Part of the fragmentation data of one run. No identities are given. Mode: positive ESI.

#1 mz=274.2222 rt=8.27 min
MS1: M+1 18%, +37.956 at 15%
>30%: 40.9283 69.0717 84.0820 129.1416 144.1092 200.1389 257.1852. 10-30%: 41.0416 60.0579 74.1080 82.0697 99.0688 102.0551 110.0278 112.1251 114.1011 130.0552 152.0523 165.8336 170.1560 171.0261 174.2075 175.1306 176.0300 201.1701 216.9086 220.9196 250.2726.

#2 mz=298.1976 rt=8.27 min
>30%: 73.0315 98.9765 136.0676 136.9345 193.1196 200.1369 239.1252 244.9211 262.9281. 10-30%: 45.9721 46.8991 56.0568 57.0725 84.0846 87.0472 122.0687 126.0966 127.0833 148.0892 160.0768 166.1016 181.1080 196.9113 198.1042 213.1087 234.1292 235.1194 267.2182.

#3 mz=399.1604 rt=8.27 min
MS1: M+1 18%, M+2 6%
>30%: 97.0288 136.0643 250.1014. 10-30%: 102.0579 298.1098.

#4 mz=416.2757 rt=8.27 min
>30%: 46.0665 97.0315 136.0643 250.0992 298.1074. 10-30%: 56.0484 70.0693 71.0870 84.0485 102.0579 120.0863 124.0283 129.1081 130.0920 135.0465 145.0386 147.1159 163.0457 175.1232 177.0552 182.0644 232.0929 254.9790 267.0965 268.1656 309.2848 330.7648 353.1983.

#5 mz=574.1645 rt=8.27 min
>30%: 136.0659 428.0493 476.0042. 10-30%: 60.0405 130.0423 147.1125 148.0652 173.9942 183.0917 197.8116 201.0904 210.1626 274.1105 361.1263 384.8011 392.7261 402.1848 406.1232 416.2770 438.4749 443.7850 444.3329 451.3159 453.2346 498.2739 524.6165 533.0061 571.2540.

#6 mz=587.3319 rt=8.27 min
>30%: 44.0516 60.0459 65.0465 70.0669 84.0794 85.1096 86.1004 87.1023 108.9059 129.1065 130.0552 148.0704 213.0225 244.1168 245.0531 269.7374 314.9032 368.9803 377.2244 385.3555 428.0551 440.9592 458.1066 479.1953 495.2418 525.2830 542.1885 543.3116.

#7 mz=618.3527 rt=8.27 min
>30%: 44.0478 56.0452 60.0481 70.0634 84.0833 85.0617 86.0978 87.1009 104.0840 114.0620 129.1065 159.0809 175.1250 187.0820 209.0902 216.1125 219.1331 227.1227 254.1292 300.2416 326.1293 339.1833 429.1579 438.2513 472.0204 520.9373 532.7758 570.2568.

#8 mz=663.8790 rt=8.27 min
>30%: 136.0643 428.0522 524.0758 542.0969. 10-30%: 232.0908 444.1107. <10%: 70.0681 87.0616 129.1033 183.1545 250.1059 348.0746 567.3474 635.7687.

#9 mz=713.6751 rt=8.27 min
>30%: 136.0708 428.0493 444.1018 524.0854 542.0969 658.1594 663.8683. 10-30%: 102.0565 114.0575 120.1309 128.1326 130.9301 232.0951 238.3000 284.1430 292.1681 326.1192 348.0222 424.2430 427.4738 456.3576 517.0025 523.0436 562.0041 567.9736 574.0958 593.8643 630.3057.

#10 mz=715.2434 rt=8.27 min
>30%: 51.9745 63.9404 70.0598 106.0532 168.2001 175.1250 184.0743 187.0531 213.2318 390.2235 403.0449 425.7525 445.8658 465.2693 470.9584 471.4251 478.4295 481.8076 544.9802 597.3009 604.0346 609.3516 616.3342 617.4477 635.0708 635.3648 656.1779 713.3745.

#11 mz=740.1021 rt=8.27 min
>30%: 54.9657 60.0350 68.0512 70.0751 86.1057 112.1325 115.1347 129.1001 162.0870 164.1134 197.1066 240.1433 394.2426 424.8656 452.2598 496.8538 528.6737 561.2947 564.8496 570.3206 575.8043 593.9774 594.1451 602.3054 610.3685 611.1083 674.1810 715.3917.

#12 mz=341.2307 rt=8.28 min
>30%: 98.9834 109.0422 112.0550 127.0419 129.1111 181.1191 234.1224 234.2601 237.9311 262.9619 263.9565 264.9826 279.1120 281.0453 323.0399 331.7286 336.8368 341.2332. 10-30%: 222.1074 224.9060 225.0219 229.2389 230.9315 232.1847 238.1674 240.9320 245.0879 245.2332.

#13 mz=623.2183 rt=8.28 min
>30%: 60.0480 70.0715 84.0832 88.0411 102.0663 104.0566 106.0530 129.0728 139.1320 155.0824 159.0346 226.1047 244.1494 256.0052 271.3367 316.7610 317.0011 347.0287 349.2997 366.1534 421.9587 432.6610 468.1499 524.9280 527.9171 544.2087 559.3312 585.2473.

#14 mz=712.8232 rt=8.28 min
>30%: 70.0668 84.0497 129.1079 161.8668 168.1051 169.1362 179.1499 184.0798 185.1319 204.0966 213.0919 217.0822 226.1216 227.0673 231.0447 240.1125 241.0913 293.1847 301.7676 363.1664 405.2367 434.9793 438.7244 446.6846 534.3430 546.1021 552.1948 704.8745.

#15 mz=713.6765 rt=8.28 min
>30%: 60.0469 70.0692 129.1127 173.8031 184.0817 185.1051 187.0759 212.1411 219.0642 226.1174 247.0875 257.7531 276.0891 324.3091 326.9898 337.1567 342.3921 391.0896 392.7729 394.7306 395.2026 400.3459 402.4717 410.1458 418.7000 425.4533 547.9263 710.3850.

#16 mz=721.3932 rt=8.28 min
>30%: 70.0656 84.0432 86.1016 109.0642 169.1052 177.1503 183.9177 184.0798 187.1163 251.1334 307.1698 320.6548 325.2032 329.3040 347.1466 396.1838 408.0991 411.9038 422.2590 437.3979 453.7548 519.8433 552.4954 554.6082 563.9240 590.0749 712.9645 713.0995.

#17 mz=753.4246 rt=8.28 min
>30%: 70.0692 72.0857 753.4313. 10-30%: 140.8897 146.1525 147.1174 150.0536 164.0213 224.7585 243.7345 256.0480 274.7014 278.8186 290.7401 360.6906 372.7119 382.1146 394.2532 396.8751 399.0703 401.4433 409.0792 446.9846 449.1890 525.1696 529.1028 538.3039 569.2228.

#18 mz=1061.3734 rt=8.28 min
>30%: 753.2191 753.4081 753.6241 753.8094 869.0847 1009.5173 1061.3700. 10-30%: 211.2496 213.9010 225.2518 250.9753 264.0706 305.9420 310.1896 313.0575 321.7630 324.7092 328.7151 330.8640 338.9034 352.0683 358.8034 361.6762 498.5964 532.6356 540.6443 541.3340 555.4293.

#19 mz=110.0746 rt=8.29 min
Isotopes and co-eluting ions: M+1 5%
>30%: 56.0504 82.0556 83.0631 93.0502. 10-30%: 42.0361 66.0362 81.0504 110.0719. <10%: 40.9219 43.0001 43.9220 45.9873 47.9209 49.0630 54.0361 54.9438 56.9674 61.0080 61.9501 67.0450 71.8949 74.0849 75.0107 76.9523 77.9914 80.0540 84.0780 94.0574.

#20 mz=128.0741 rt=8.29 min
>30%: 55.0553 82.0683. <10%: 54.0350.

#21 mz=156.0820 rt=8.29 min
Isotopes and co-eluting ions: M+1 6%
>30%: 83.0618 93.0474 110.0748. 10-30%: 56.0504 81.0441 82.0543. <10%: 68.0511 95.0605.

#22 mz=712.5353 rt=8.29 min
>30%: 83.0605 110.0733. 10-30%: 81.0479 82.0530 93.0515. <10%: 56.0525 70.0668 95.0646 106.0516 129.1063.

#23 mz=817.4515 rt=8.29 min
>30%: 65.8924 70.0680 87.0471 183.1847 197.8805 240.1190 346.9528 347.9797 349.8278 401.7024 413.7627 561.9700 636.5583 639.6682 656.1914 659.1648 664.7803 683.6459 708.1469 712.3717 712.9269 717.2639 719.8067 758.5164 776.2297 788.7230 798.4067 810.6243.

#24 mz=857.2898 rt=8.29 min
>30%: 86.0977 94.0479 132.0629 261.1600 323.8335 376.0920 385.6833 418.8237 426.7646 638.9539 669.8047 678.9468 704.3635 712.7806 712.9570 720.9458 727.3712 741.9566 750.6025 769.3186 777.2167 783.4588 808.4531 810.5923 812.9467 813.6160 817.0993 828.1194.

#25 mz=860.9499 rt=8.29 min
>30%: 70.0692 73.8890 122.1586 166.0669 197.1122 208.1562 256.1132 266.1277 321.7883 328.9648 399.1545 411.4618 531.8834 557.0734 557.8498 559.9529 578.3625 591.5540 611.3333 621.3572 623.6048 821.8586 823.3984 825.5654 828.1274 828.2973 828.4632 828.6250.

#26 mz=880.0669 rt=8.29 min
>30%: 59.9011 70.0680 91.9823 147.1174 152.2011 185.0210 243.9276 289.6891 401.2181 437.0452 520.2823 587.6638 627.0277 654.0727 654.8997 655.8387 656.2418 666.9997 678.9066 679.1080 698.7389 705.9495 712.3904 712.8143 726.0831 828.2933 828.4470 831.4431.

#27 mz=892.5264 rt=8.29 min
>30%: 176.9259 186.0815 195.0616 334.9077 361.7938 365.9947 376.0674 399.8792 425.2272 439.9882 495.0754 515.7468 570.9777 590.2251 659.9300 688.0809 698.4158 701.3492 708.2516 721.0099 757.3828 785.3835 791.1918 792.7065 794.8684 795.0428 827.9697 880.5114.

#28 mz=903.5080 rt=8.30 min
>30%: 45.9902 86.1003 89.0502 94.0383 136.0772 147.1174 174.2239 183.1904 230.9144 246.7850 272.7808 325.7407 328.4069 377.6553 455.1299 522.6669 664.3201 672.3896 673.7751 684.2229 690.2946 736.3133 754.9017 757.8353 807.4983 831.6295 868.2273 892.5458.

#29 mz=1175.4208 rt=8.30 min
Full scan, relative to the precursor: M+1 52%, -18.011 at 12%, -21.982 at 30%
>30%: 1175.4137. <10%: 199.9081 325.1246 534.0864 968.9202 1171.7114.

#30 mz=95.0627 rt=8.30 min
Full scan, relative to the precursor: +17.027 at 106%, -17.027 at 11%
>30%: 46.0579 51.9036 52.0262 54.0340 57.9828 58.9553 59.0892 59.9218 60.9740 63.9707 65.0442 72.0929 75.8726 79.0113 80.1056 81.0480 81.9284 85.0396 92.0835 93.0069 95.0620.

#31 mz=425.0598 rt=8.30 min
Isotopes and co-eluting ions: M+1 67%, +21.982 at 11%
>30%: 122.0764 224.0219 303.9887. 10-30%: 123.0114 278.9198 279.1076. <10%: 81.0429 90.8845 116.1230 126.0429 128.0165 129.1032 136.0741 219.9034 247.0811 256.9215 272.0573 273.2850 273.8103 277.8740 280.1393 289.2590 292.0022 299.8204 313.1747 327.0155 339.1702 409.3411.

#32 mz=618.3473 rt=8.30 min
>30%: 44.0506 70.0622 84.0858 86.0626 102.0593 104.0524 122.0764 129.0968 160.8120 185.0976 187.0780 279.1053 290.1632 298.1655 303.9887 308.8102 330.1566 377.9889 379.1921 430.8188 440.2480 449.8509 454.2253 480.2570 507.7262 530.2224 536.6428 573.4459.

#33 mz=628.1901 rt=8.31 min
>30%: 42.9955 61.0563 81.0290 84.0768 100.9648 104.1040 120.0831 129.0984 166.1232 177.0289 196.1035 227.1268 240.1258 298.3621 306.0848 308.7658 338.7433 363.0945 383.1404 426.1091 444.2971 450.3190 460.2536 461.2461 470.3210 482.0943 490.4556 610.1982.

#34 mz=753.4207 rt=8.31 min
>30%: 70.0469 90.9407 183.9331 192.9360 391.3596 397.3095 412.9802 433.5212 442.2289 511.7750 541.7074 541.8154 543.9601 546.9733 547.3480 548.0848 550.2551 555.9069 556.1356 556.2449 556.4073 628.0352 655.9689 656.1309 696.4382 712.7438 723.9836 737.3860.

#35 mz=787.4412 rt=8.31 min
>30%: 86.1030 136.0708 154.1057 244.3099 316.7012 386.4403 403.9396 457.1624 480.0414 505.3129 507.8307 594.6555 627.3275 649.5238 656.1669 662.1166 676.1563 680.3911 701.6738 716.2562 742.6924 751.4120 752.7725 753.0309 753.2468 753.4243 753.6789 771.2579.

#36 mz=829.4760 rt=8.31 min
>30%: 129.1048 147.1176 149.0741 158.2028 163.0582 170.8919 190.0306 195.9205 204.0868 212.1352 213.0881 240.1367 290.9441 325.1275 326.1368 343.1600 343.9415 389.9763 392.2665 487.1682 489.2892 624.2583 627.2676 627.8345 636.9951 644.4014 676.3975 787.6111.

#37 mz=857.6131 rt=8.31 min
>30%: 787.2799 828.1282 828.2900 828.4680 828.9656 829.1234 829.2934 829.4512 829.7872. 10-30%: 183.1392 184.0780 244.0201 247.8063 370.9372 375.1663 395.2253 479.1212 499.3628 565.0231 586.1901 591.2196 609.1016 643.8093 657.6040 662.5435 694.0703 723.7681 724.9028.

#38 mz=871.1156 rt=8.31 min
>30%: 72.0822 86.0952 89.0821 107.1297 127.1624 171.7933 190.8160 204.0988 214.0575 337.1493 374.3011 426.4283 455.2563 464.5085 471.1686 506.0714 583.9736 595.0085 691.2630 709.2849 715.0268 773.0856 828.1404 828.6298 829.2853 831.7924 838.7744 857.9558.

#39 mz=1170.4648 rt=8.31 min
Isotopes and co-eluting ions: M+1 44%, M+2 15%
>30%: 325.1275 487.1806 649.2373 811.3134 829.3177 973.3796 1153.4319. 10-30%: 667.2399 991.3688 1135.4464 1170.4766. <10%: 145.0589 163.0618 289.0893 324.1273 385.1539 488.1769 505.2023 648.9544 775.2832 828.4802 881.3506 974.3751 1136.4695.

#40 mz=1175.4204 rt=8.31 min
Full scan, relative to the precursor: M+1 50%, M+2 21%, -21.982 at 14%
>30%: 1175.4197. <10%: 54.0103 85.0992 116.9559 147.1125 175.1212 184.0742 201.1880 222.2061 285.1696 325.1173 397.3095 409.3923 424.9581 487.1899 497.8283 505.1897 593.4155 604.9120 649.2444 811.2934 828.2981 829.3298 973.3708 991.4086 1135.4369 1153.4604 1170.4285.

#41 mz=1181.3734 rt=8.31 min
>30%: 1175.4197. <10%: 70.0116 213.1291 394.4099 403.4341 407.4610 469.2153 491.7574 507.2513 573.1868 584.8842 591.3905 598.4518 620.1603 633.0499 644.7903 650.0433 663.8680 691.4921 724.5244 844.6580 881.3882 901.4573 919.8460 928.5660 929.0757 962.5012 976.3502.

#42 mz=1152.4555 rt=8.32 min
>30%: 325.1275 487.1837 649.2373 811.2894 973.3665 1135.4274. 10-30%: 224.1460 226.0923 312.2278. <10%: 54.0030 88.9429 104.9460 145.0521 163.0707 184.0856 198.1694 225.7522 225.9232 284.9133 310.9403 442.9799 511.2791 512.2075 523.0112 548.8846 569.5989 571.0589 576.6508.

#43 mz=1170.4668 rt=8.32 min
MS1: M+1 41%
>30%: 325.1275 487.1899 649.2480 811.3054 973.3708. 10-30%: 667.2581 829.3217 991.3776 1135.4227 1153.4414 1170.4525. <10%: 145.0555 163.0635 488.1862 505.1897.

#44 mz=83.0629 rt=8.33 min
>30%: 42.0352 56.0504. 10-30%: 41.0281 41.9123 45.0552 47.9170 51.9795 52.9067 53.0458 56.9430 61.0925 62.0685 64.0573 66.0396 67.0347 68.0360 68.9455 69.9539 70.9886 71.0928 71.9044 74.0800 74.8854 78.0113 78.8838 80.0439 80.9037.

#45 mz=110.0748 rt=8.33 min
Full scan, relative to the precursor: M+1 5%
>30%: 56.0493 83.0644 93.0447. 10-30%: 49.0600 54.0340 66.0374 81.0504 82.0543 110.0748. <10%: 40.0047 41.0263 42.0343 43.0480 44.0161 44.9544 46.8991 48.0231 48.9066 49.9500 51.0555 54.9240 55.0417 55.8990 57.9838 63.9370 65.0407 67.9908 69.0494.

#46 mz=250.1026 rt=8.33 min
>30%: 84.0832. 10-30%: 97.0286. <10%: 43.0185 55.0605 60.0818 67.0554 70.0656 72.0857 112.0238 136.0657 250.1055.

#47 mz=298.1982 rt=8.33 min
>30%: 61.0102 75.0265 136.0641 136.9327 178.0512 193.1174 194.1010 239.1335 244.9186 262.9437. 10-30%: 70.0668 85.0292 98.9778 145.0384 148.0907 154.9319 166.1013 179.8108 194.2361 194.7673 195.8849 196.9149 234.1160 249.0332 253.1642 256.9100 266.0223 280.1884.

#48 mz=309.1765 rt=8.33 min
>30%: 46.0664 56.0493 59.0017 76.0219 77.0239 84.0458 97.0314 116.0229 128.0736 130.0518 131.0570 143.0397 144.0146 162.0242 163.0167 170.0697 171.0332 208.0690 225.1358 226.0751 234.0644 252.2839 273.1128. 10-30%: 47.0233 48.9086 81.0352 102.0535 114.0619.

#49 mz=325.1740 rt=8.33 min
>30%: 97.0300 128.0768 145.1010 163.1047. 10-30%: 57.0703 82.0632 85.0486 96.0427 100.0798 113.0301 114.8934 140.0053 142.0933 144.0719 146.0863 169.0960 170.0513 177.0456 179.0352 184.0893 188.0710 193.1194 195.0852 196.1859 205.1259 210.0910 226.1280 235.1127.

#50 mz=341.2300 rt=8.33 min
>30%: 46.0655 70.0633 81.0340 86.0990 87.1008 127.0387 145.1010 214.9588 236.9414 244.1757 262.9528 263.9428 290.1151 323.0273. 10-30%: 53.0274 69.0366 84.0780 98.9862 104.1111 109.0275 129.1127 130.0886 147.1192 163.1136 167.0790 195.0930 203.9461 221.8394.

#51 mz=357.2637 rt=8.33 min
>30%: 70.0656 84.0806 184.0779 330.3658 357.2637. 10-30%: 62.0066 86.0860 112.0520 142.0832 169.9670 180.0672 196.9149 200.1227 221.8582 225.1400 226.0878 226.8534 229.1623 229.9118 232.1055 232.7632 233.2545 234.7615 253.2782 258.8825 265.1932 268.1031 294.1577.

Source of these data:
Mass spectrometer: ABI Sciex 6600 TripleTOF
Run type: pooled QC
Sample: sample source: MCF-7 cell; chromatography: Reversed phase; ACQUITY UPLC BEH Amide (100 x 2.1mm,1.7um); treatment: quality control; material: Breast cancer cells
Data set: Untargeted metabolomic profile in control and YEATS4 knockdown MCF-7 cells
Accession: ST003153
